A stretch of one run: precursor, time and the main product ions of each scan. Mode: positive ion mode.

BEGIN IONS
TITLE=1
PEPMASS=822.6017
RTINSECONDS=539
87.042 37
99.078 54
108.085 55
115.074 45
117.090 100
175.132 97
204.154 44
233.175 95
262.192 50
291.215 61
END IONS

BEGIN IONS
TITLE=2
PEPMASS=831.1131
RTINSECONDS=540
117.090 100
175.132 67
186.123 58
215.143 69
244.166 81
273.186 80
302.207 65
447.295 69
621.418 62
829.555 65
END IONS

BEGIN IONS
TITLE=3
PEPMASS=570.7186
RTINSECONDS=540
117.093 5
186.121 5
283.285 6
284.281 4
311.311 9
312.319 6
505.332 5
567.575 8
568.561 4
570.718 100
END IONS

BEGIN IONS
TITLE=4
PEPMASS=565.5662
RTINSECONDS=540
281.293 12
282.279 57
283.284 11
299.306 10
309.325 11
310.310 60
311.313 13
327.335 10
328.341 5
565.567 100
END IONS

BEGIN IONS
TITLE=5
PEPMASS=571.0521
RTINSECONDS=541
117.088 6
267.178 5
282.281 8
311.319 7
447.296 9
563.382 6
567.569 10
568.585 5
569.432 5
571.053 100
END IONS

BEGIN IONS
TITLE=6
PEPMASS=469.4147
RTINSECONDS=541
155.105 6
215.151 4
417.418 4
466.435 4
466.480 7
466.536 70
467.373 4
467.454 6
467.535 38
469.414 100
END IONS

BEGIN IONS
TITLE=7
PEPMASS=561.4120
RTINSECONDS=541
281.294 13
282.279 100
299.304 16
309.324 12
310.310 81
311.312 9
327.335 13
559.388 8
559.508 6
561.413 35
END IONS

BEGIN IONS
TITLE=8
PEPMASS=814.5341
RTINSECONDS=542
81.030 8
87.042 32
117.090 7
175.132 6
200.124 6
337.104 6
791.531 7
812.057 31
812.562 36
814.536 100
END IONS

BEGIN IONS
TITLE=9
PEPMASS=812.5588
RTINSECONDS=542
87.042 74
117.089 14
175.131 15
365.131 10
791.528 15
792.048 10
809.583 18
810.082 10
810.599 11
812.561 100
END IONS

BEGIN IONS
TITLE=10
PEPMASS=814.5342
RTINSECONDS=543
87.042 22
99.080 6
186.124 4
233.173 5
496.334 4
791.528 6
792.040 7
812.055 43
812.561 45
814.536 100
END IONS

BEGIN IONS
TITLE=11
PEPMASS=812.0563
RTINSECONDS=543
87.043 69
117.089 15
175.135 17
203.129 15
762.512 12
791.536 33
792.035 29
792.535 14
809.576 23
812.057 100
END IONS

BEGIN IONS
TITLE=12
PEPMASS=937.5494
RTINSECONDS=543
143.103 3
151.077 3
751.361 3
764.581 3
765.579 5
807.409 5
881.491 4
882.490 4
935.534 36
937.549 100
END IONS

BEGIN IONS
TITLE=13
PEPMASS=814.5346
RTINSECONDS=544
87.043 22
99.077 3
200.120 3
229.143 3
791.531 8
792.034 6
811.615 4
812.061 31
812.561 34
814.536 100
END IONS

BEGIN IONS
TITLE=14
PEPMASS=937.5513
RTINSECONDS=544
337.097 4
395.036 3
751.356 5
765.568 5
807.420 9
808.423 4
881.469 4
933.675 5
935.534 34
937.549 100
END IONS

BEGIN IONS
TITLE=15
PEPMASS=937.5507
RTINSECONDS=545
677.282 2
751.350 6
807.414 4
808.416 3
881.502 6
935.372 3
935.540 17
935.629 3
935.713 2
937.550 100
END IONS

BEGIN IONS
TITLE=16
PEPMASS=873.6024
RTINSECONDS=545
117.090 8
533.252 12
534.256 8
592.268 6
593.275 25
594.278 10
871.125 17
871.578 22
871.626 22
873.604 100
END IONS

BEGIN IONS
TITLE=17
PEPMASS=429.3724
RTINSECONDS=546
163.111 7
165.090 38
166.092 5
177.089 6
191.106 6
205.119 8
219.140 4
289.215 5
427.311 13
429.373 100
END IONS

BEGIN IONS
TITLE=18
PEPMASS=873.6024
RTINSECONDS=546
117.089 4
460.224 5
533.252 14
534.259 6
592.268 8
593.272 22
594.277 8
871.130 18
871.575 32
873.605 100
END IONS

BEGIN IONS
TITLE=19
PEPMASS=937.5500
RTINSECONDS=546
117.091 4
337.105 7
751.366 5
807.411 8
808.423 6
881.507 5
933.664 4
935.526 11
935.688 4
937.555 100
END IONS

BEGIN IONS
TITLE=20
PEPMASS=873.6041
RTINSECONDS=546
117.090 3
533.253 8
534.261 4
593.274 13
594.282 6
621.418 3
871.128 20
871.577 28
871.620 20
873.603 100
END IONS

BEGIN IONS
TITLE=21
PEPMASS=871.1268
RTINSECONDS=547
117.089 26
175.132 26
186.125 19
447.297 20
533.254 78
534.259 22
592.267 32
593.275 100
594.278 33
871.131 93
END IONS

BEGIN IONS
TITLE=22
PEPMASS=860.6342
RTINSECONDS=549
117.090 100
175.132 70
186.124 44
215.146 47
233.175 60
244.167 56
273.186 63
302.209 45
505.338 44
563.380 39
END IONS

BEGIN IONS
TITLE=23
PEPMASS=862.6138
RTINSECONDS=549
101.095 39
117.090 100
175.132 71
186.124 42
215.144 58
233.175 55
244.166 81
273.188 74
302.206 40
331.228 42
END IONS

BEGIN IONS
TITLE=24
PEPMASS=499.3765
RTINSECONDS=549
87.041 5
95.087 3
133.092 3
215.103 8
496.333 8
496.572 5
497.266 6
497.365 5
497.405 5
499.376 100
END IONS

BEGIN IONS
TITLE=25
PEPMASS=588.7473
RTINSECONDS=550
99.080 68
117.088 56
175.137 60
186.126 75
215.144 68
267.180 100
286.862 55
389.255 61
447.292 64
505.332 93
END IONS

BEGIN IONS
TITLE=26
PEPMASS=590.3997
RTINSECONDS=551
99.079 6
244.166 4
273.193 3
305.172 5
310.309 4
389.253 4
447.294 5
587.549 38
588.550 22
590.401 100
END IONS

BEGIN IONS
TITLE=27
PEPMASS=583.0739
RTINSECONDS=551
81.030 61
99.078 60
117.090 100
175.132 38
186.122 56
215.146 43
247.832 77
273.189 51
302.203 39
438.284 47
END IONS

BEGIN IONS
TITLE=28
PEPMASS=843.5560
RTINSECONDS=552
87.043 19
200.121 7
203.129 6
820.555 10
821.052 7
841.080 36
841.244 5
841.579 49
841.913 4
843.557 100
END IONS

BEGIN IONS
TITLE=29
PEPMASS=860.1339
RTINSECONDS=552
117.090 96
175.132 67
215.145 72
244.166 74
273.187 85
505.337 72
563.375 70
621.418 56
679.458 63
858.582 100
END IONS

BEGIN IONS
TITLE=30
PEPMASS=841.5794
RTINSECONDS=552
87.043 82
203.127 11
287.182 11
417.249 11
820.560 22
821.061 35
821.557 24
838.606 26
839.602 28
841.586 100
END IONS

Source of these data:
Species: Homo sapiens
Mass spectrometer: maXis
Material: feces
Title: Danone fermentation study
